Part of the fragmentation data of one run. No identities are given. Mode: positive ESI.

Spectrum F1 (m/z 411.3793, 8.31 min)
(109.1005,1.00) / (110.1058,0.20) / (393.3818,0.13) / (393.3584,0.12) / (391.3716,0.08) / (295.2041,0.08) / (82.0727,0.07) / (83.0870,0.07) / (127.1075,0.07) / (181.1850,0.06) / (409.3246,0.06) / (368.1898,0.05) / (291.1758,0.04) / (391.2968,0.04)

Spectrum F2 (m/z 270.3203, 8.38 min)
(270.3164,1.00) / (108.0845,0.06) / (174.1066,0.06) / (184.0848,0.06) / (187.1466,0.05)

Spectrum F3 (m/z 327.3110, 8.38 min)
(284.2934,1.00) / (285.2950,0.41) / (296.3525,0.09) / (83.0870,0.09) / (95.0837,0.09) / (211.7779,0.09) / (251.0718,0.09) / (98.9840,0.08) / (327.3106,0.08) / (209.1151,0.07) / (144.0960,0.05) / (282.9884,0.05)

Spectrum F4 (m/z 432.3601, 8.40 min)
(98.9845,1.00) / (191.1040,0.32) / (116.9929,0.11) / (432.3576,0.10) / (98.9636,0.09) / (214.9676,0.09) / (232.9959,0.09) / (231.1441,0.08) / (95.0858,0.08) / (89.0530,0.08) / (151.0746,0.07) / (429.3245,0.07) / (189.0919,0.07) / (195.9919,0.06)

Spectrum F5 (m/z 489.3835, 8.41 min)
(311.2951,1.00) / (312.2961,0.28) / (487.3209,0.13) / (83.0926,0.05) / (83.0492,0.05) / (239.1524,0.05) / (126.1390,0.05) / (487.3559,0.04) / (183.1689,0.04) / (85.0997,0.04) / (291.2152,0.04) / (431.3326,0.04) / (233.1794,0.03) / (172.1310,0.03)

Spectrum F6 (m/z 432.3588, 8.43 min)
(98.9833,1.00) / (191.1065,0.14) / (432.3598,0.11) / (164.0899,0.10) / (157.0651,0.07) / (176.0854,0.07) / (83.0854,0.07) / (152.0765,0.06) / (241.1960,0.06) / (189.9967,0.06) / (249.1492,0.06) / (229.0007,0.05) / (214.9827,0.05) / (106.0791,0.05)

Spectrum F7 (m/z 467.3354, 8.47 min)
(467.3349,1.00) / (239.1452,0.04) / (315.3045,0.03) / (177.1095,0.03) / (432.3694,0.03) / (161.1348,0.03) / (421.3878,0.03) / (131.0825,0.03) / (203.0298,0.02) / (137.1134,0.02) / (300.2812,0.02) / (133.0849,0.02) / (168.1144,0.02) / (407.2862,0.02)

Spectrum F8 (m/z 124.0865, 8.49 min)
(124.0862,1.00) / (83.0625,0.06)

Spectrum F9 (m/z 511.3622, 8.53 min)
(511.3595,1.00) / (508.5484,0.74) / (509.5484,0.40) / (256.2593,0.12) / (509.3900,0.08) / (117.0904,0.07) / (227.2052,0.07) / (508.3657,0.06) / (142.0236,0.06) / (363.3455,0.06) / (313.3011,0.05) / (284.3023,0.05) / (377.3893,0.05) / (115.0699,0.04)

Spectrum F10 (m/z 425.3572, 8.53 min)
(425.3631,1.00) / (113.0615,0.06) / (215.1486,0.06) / (423.3442,0.05) / (259.2540,0.05) / (121.0294,0.05) / (121.1024,0.04) / (87.0446,0.03) / (283.1675,0.03) / (295.2220,0.03) / (379.3137,0.03) / (311.2913,0.03) / (325.2927,0.03)

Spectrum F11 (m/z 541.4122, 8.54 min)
(541.4062,1.00) / (283.2616,0.19) / (87.0429,0.16) / (281.3003,0.10) / (509.1695,0.08) / (219.1914,0.08) / (231.1576,0.08) / (240.2675,0.07) / (282.2755,0.07) / (538.7946,0.07) / (311.2930,0.07) / (538.5122,0.07) / (313.3066,0.07) / (77.0577,0.06)

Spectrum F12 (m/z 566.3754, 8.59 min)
(227.1997,1.00) / (566.3719,0.88) / (228.2047,0.30) / (115.0779,0.20) / (310.3175,0.18) / (564.3854,0.13) / (117.0935,0.12) / (233.1756,0.12) / (284.2716,0.12) / (299.3080,0.11) / (199.1685,0.11) / (563.3727,0.11) / (177.1189,0.10) / (186.1256,0.10)

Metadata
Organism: Homo sapiens
Instrument: maXis impact HD
Material: stool (fecal swab)
Extract: 90% ethanol-water
Method: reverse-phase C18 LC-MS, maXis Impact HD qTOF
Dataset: American Gut Phase 1 - Metabolomics
Tags: human, stool, fecal, metabolome
